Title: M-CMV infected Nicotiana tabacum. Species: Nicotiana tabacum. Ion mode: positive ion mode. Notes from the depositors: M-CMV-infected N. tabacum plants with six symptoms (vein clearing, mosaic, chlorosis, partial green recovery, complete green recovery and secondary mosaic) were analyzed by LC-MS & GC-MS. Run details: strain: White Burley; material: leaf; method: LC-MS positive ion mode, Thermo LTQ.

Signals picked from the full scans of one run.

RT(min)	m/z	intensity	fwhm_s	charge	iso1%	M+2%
5.76	923.0	1.8e4	12	-	-	-
5.76	938.3	1.8e4	3	-	-	-
5.76	636.6	1.5e4	4	-	-	-
5.76	152.1	1.3e4	3	-	-	-
5.77	568.5	2.8e4	5	1	56	-
5.77	853.6	2.7e4	3	-	-	-
5.77	980.8	2.2e4	7	-	-	-
5.77	901.6	2.1e4	4	-	-	-
5.77	948.9	1.8e4	8	-	-	-
5.77	883.7	1.4e4	7	-	-	-
5.77	748.9	1.2e4	4	-	-	-
5.77	871.7	1.2e4	5	-	-	-
5.77	682.5	4.3e4	2	-	-	-
5.77	949.8	2.0e4	6	1	63	-
5.77	331.4	1.9e4	4	-	-	-
5.77	630.0	1.7e4	4	-	-	-
5.77	898.7	1.5e4	4	-	-	-
5.77	795.7	1.5e4	13	-	-	-
5.77	551.6	1.3e4	3	-	-	-
5.77	599.9	1.3e4	3	-	-	-
5.77	552.5	1.1e4	5	-	-	-
5.78	773.5	4.4e4	4	1	40	-
5.78	903.8	4.3e4	6	-	-	-
5.78	812.7	3.5e4	18	-	-	-
5.78	914.6	2.7e4	11	-	-	-
5.78	997.6	2.4e4	5	1	69	-
5.78	900.6	2.1e4	4	-	-	-
5.78	851.7	1.9e4	4	-	-	-
5.78	896.8	1.9e4	5	-	-	-
5.78	845.8	1.8e4	4	-	-	-
5.78	744.5	1.4e4	3	-	-	-
5.79	797.8	4.5e4	3	-	-	-
5.79	854.0	4.2e4	12	-	-	-
5.79	902.7	2.8e4	8	-	-	-
5.79	855.6	2.5e4	2	-	-	-
5.79	979.9	2.3e4	4	1	71	-
5.79	759.7	2.2e4	4	-	-	-
5.79	876.7	2.1e4	18	-	-	-
5.79	999.6	1.9e4	4	-	-	-
5.79	839.0	1.6e4	7	-	-	-
5.79	344.2	1.6e4	4	-	-	-
5.79	764.3	1.3e4	7	-	-	-
5.79	637.6	1.3e4	2	-	-	-
5.79	718.6	1.3e4	4	-	-	-
5.79	170.1	1.2e4	3	-	-	-
5.79	619.7	1.2e4	7	-	-	-
5.79	407.5	1.2e4	9	-	-	-
5.79	817.8	1.1e4	11	-	-	-
5.79	705.8	3.0e4	18	-	-	-
5.79	913.9	2.3e4	8	-	-	-
5.79	862.6	2.1e4	4	-	-	-
5.79	918.8	2.1e4	8	-	-	-
5.79	668.2	1.9e4	5	-	-	-
5.79	374.3	1.7e4	6	-	-	-
5.79	940.4	1.6e4	8	-	-	-
5.79	207.2	1.5e4	3	-	-	-
5.80	835.9	2.3e4	3	-	-	-
5.80	844.9	2.0e4	5	-	-	-
5.80	369.5	1.9e4	2	-	-	-
5.80	865.0	1.6e4	4	-	-	-
5.80	749.8	1.6e4	2	-	-	-
5.80	816.4	1.5e4	4	-	-	-
5.80	894.0	1.4e4	6	-	-	-
5.80	621.7	1.4e4	4	-	-	-
5.80	750.8	1.2e4	3	-	-	-
5.80	965.6	1.2e4	6	-	-	-
5.81	881.6	5.3e4	4	1	47	-
5.81	924.0	1.6e4	13	-	-	-
5.81	384.3	1.6e4	4	-	-	-
5.81	341.5	1.3e4	2	-	-	-
5.82	996.2	2.2e4	3	-	-	-
5.82	912.7	1.5e4	8	-	-	-
5.82	977.8	1.4e4	10	-	-	-
5.82	669.6	1.4e4	6	-	-	-
5.82	597.7	1.4e4	4	-	-	-
5.82	340.6	2.9e4	2	-	-	-
5.82	859.7	2.6e4	11	-	-	-
5.82	982.0	1.6e4	10	-	-	-
5.82	315.0	1.4e4	2	-	-	-
5.83	846.7	2.3e4	18	-	-	-
5.83	915.5	1.6e4	4	-	-	-
5.83	955.1	1.4e4	3	-	-	-
5.83	193.0	1.4e4	6	-	-	-
5.83	934.8	1.4e4	11	-	-	-
5.83	239.2	1.3e4	7	-	-	-
5.84	909.8	5.9e4	11	1	52	-
5.84	782.0	2.5e4	1	-	-	-
5.84	232.2	1.2e4	8	-	-	-
5.85	913.6	1.7e4	7	-	-	-
5.85	714.5	1.5e4	5	-	-	-
5.85	360.2	5.2e4	4	1	26	-
5.85	931.7	2.6e4	13	-	-	-
5.85	321.5	1.2e4	4	-	-	-
5.86	765.8	6.8e4	3	-	-	-
5.86	804.8	6.6e4	8	1	40	-
5.86	463.4	3.5e4	4	-	-	-
5.86	366.6	2.5e4	3	-	-	-
5.86	847.8	1.9e4	10	-	-	-
5.86	303.5	1.5e4	10	-	-	-
5.86	972.9	1.4e4	5	-	-	-
5.86	470.6	1.3e4	2	-	-	-
5.87	813.7	3.1e4	9	-	-	-
5.87	469.6	2.3e4	3	-	-	-
5.87	900.8	1.6e4	5	-	-	-
5.88	930.5	3.8e4	6	-	-	-
5.88	924.7	2.5e4	8	-	-	-
5.88	855.1	2.4e4	7	-	-	-
5.88	748.8	2.0e4	4	-	-	-
5.88	160.3	1.9e4	21	-	-	-
5.88	747.8	1.8e4	4	-	-	-
5.88	742.4	1.7e4	5	1	67	-
5.88	740.5	1.6e4	3	1	65	-
5.88	893.4	1.4e4	4	-	-	-
5.88	920.9	1.2e4	7	-	-	-
5.88	918.1	1.2e4	3	-	-	-
5.88	951.8	2.3e4	5	-	-	-
5.88	984.1	1.9e4	5	1	76	-
5.88	824.8	1.5e4	7	-	-	-
5.88	844.7	1.4e4	5	-	-	-
5.88	599.3	1.2e4	5	-	-	-
5.89	122.3	2.8e4	9	-	-	-
5.89	636.5	2.7e4	6	1	50	-
5.89	953.0	2.4e4	3	-	-	-
5.89	898.9	1.5e4	5	-	-	-
5.90	641.9	3.3e4	2	1	45	-
5.90	857.7	1.7e4	6	-	-	-
5.90	856.9	1.4e4	9	-	-	-
5.90	643.8	1.4e4	7	-	-	-
5.90	995.7	1.2e4	8	-	-	-
5.90	927.7	1.2e4	4	-	-	-
5.91	295.1	3.1e4	15	-	-	-
5.91	983.4	2.2e4	4	-	-	-
5.91	835.8	2.1e4	7	-	-	-
5.91	882.7	1.7e4	4	-	-	-
5.91	817.0	1.5e4	8	-	-	-
5.91	899.8	1.4e4	5	-	-	-
5.91	233.3	1.2e4	10	-	-	-
5.91	905.3	3.3e4	15	-	-	-
5.91	950.7	1.8e4	5	-	-	-
5.91	744.5	1.2e4	7	1	58	-
5.91	787.8	1.2e4	6	-	-	-
5.92	803.8	6.0e4	6	-	-	-
5.92	880.8	4.0e4	5	-	-	-
5.92	568.6	3.8e4	3	1	40	-
5.92	789.9	2.3e4	5	-	-	-
5.92	437.6	1.9e4	3	-	-	-
5.92	912.3	1.8e4	7	-	-	-
5.92	837.8	1.7e4	7	-	-	-
5.92	104.9	1.7e4	8	-	-	-
5.92	639.5	1.5e4	7	-	-	-
5.92	684.5	1.5e4	23	-	-	-
5.92	983.9	1.3e4	4	-	-	-
5.93	551.5	2.3e4	3	-	-	-
5.93	666.8	1.9e4	7	-	-	-
5.93	872.7	1.8e4	14	-	-	-
5.93	552.4	1.7e4	4	-	-	-
5.93	928.5	1.5e4	3	-	-	-
5.93	599.7	1.5e4	3	-	-	-
5.93	197.5	1.4e4	5	-	-	-
5.93	992.1	1.3e4	5	-	-	-
5.93	828.5	1.3e4	4	-	-	-
5.93	787.6	1.3e4	4	-	-	-
5.93	640.5	1.2e4	6	-	-	-
5.93	704.6	1.1e4	4	-	-	-
5.94	432.3	3.0e4	3	1	30	-
5.94	811.8	2.0e4	5	-	-	-
5.94	986.9	1.8e4	4	-	-	-
5.94	918.5	1.5e4	4	-	-	-
5.94	689.9	1.3e4	5	-	-	-
5.94	764.2	1.2e4	8	-	-	-
5.94	353.5	1.1e4	5	-	-	-
5.94	667.8	2.6e4	4	-	-	-
5.94	967.8	2.6e4	4	1	73	-
5.94	668.7	2.2e4	3	-	-	-
5.94	913.9	2.0e4	4	-	-	-
5.94	819.8	1.8e4	5	-	-	-
5.94	863.6	1.8e4	7	-	-	-
5.94	610.3	1.5e4	12	-	-	-
5.94	985.1	1.4e4	2	-	-	-
5.94	818.6	1.3e4	4	-	-	-
5.94	999.0	1.3e4	5	-	-	-
5.94	918.8	1.3e4	6	-	-	-
5.94	989.8	1.2e4	4	1	84	-
5.94	786.5	1.2e4	7	-	-	-
5.95	685.7	2.8e4	3	1	60	24
5.95	668.2	2.8e4	7	1	57	-
5.95	851.7	2.3e4	7	-	-	-
5.95	933.6	2.3e4	9	-	-	-
5.95	645.8	1.4e4	2	-	-	-
5.95	826.1	1.4e4	4	-	-	-
5.95	898.6	1.4e4	4	-	-	-
5.96	890.0	5.1e4	5	-	-	-
5.96	806.7	1.8e4	10	1	63	-
5.96	682.7	1.7e4	6	1	71	-
5.96	815.8	1.3e4	6	-	-	-
5.96	832.9	1.3e4	3	-	-	-
5.96	922.9	1.1e4	6	-	-	-
5.97	890.5	4.5e4	16	-	-	-
5.97	284.5	4.4e4	2	1	15	-
5.97	836.8	2.4e4	7	-	-	-
